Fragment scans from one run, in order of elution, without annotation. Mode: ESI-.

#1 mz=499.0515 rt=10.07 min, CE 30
| m/z | rel. int. |
|---|---|
| 124.0064 | 100 |
| 249.0218 | 12 |

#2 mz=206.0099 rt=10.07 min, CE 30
| m/z | rel. int. |
|---|---|
| 124.0064 | 100 |

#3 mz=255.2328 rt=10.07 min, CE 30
| m/z | rel. int. |
|---|---|
| 254.9686 | 1 |
| 255.2328 | 100 |

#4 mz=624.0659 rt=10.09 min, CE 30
| m/z | rel. int. |
|---|---|
| 124.0064 | 100 |
| 249.0219 | 57 |

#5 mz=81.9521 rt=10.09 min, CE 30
| m/z | rel. int. |
|---|---|
| 81.9042 | 1 |
| 81.9521 | 100 |
| 81.9604 | 13 |
| 81.9988 | 1 |
| 82.0288 | 1 |

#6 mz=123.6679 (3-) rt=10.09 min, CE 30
| m/z | rel. int. |
|---|---|
| 79.9563 | 100 |

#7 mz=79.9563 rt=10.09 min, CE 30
| m/z | rel. int. |
|---|---|
| 79.9101 | 2 |
| 79.9563 | 100 |
| 80.0010 | 1 |
| 80.0040 | 1 |

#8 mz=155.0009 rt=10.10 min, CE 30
| m/z | rel. int. |
|---|---|
| 59.0128 | 100 |

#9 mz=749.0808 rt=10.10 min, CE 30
| m/z | rel. int. |
|---|---|
| 124.0064 | 44 |
| 249.0218 | 100 |

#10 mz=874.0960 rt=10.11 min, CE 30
| m/z | rel. int. |
|---|---|
| 124.0064 | 36 |
| 249.0220 | 100 |

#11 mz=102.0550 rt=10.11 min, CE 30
| m/z | rel. int. |
|---|---|
| 59.0128 | 1 |
| 74.0319 | 1 |
| 102.0551 | 100 |

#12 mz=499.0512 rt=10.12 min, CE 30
| m/z | rel. int. |
|---|---|
| 124.0064 | 100 |
| 249.0218 | 13 |

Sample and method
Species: Mus musculus
Mass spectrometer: Thermo Q Exactive HF-X Orbitrap
Treatment: fasting 18 h
Material: Liver
Method: HILIC negative mode
Extract: acetonitrile/methanol/water 4/4/2
Genotype: hepatic Pptc7 knockout
Run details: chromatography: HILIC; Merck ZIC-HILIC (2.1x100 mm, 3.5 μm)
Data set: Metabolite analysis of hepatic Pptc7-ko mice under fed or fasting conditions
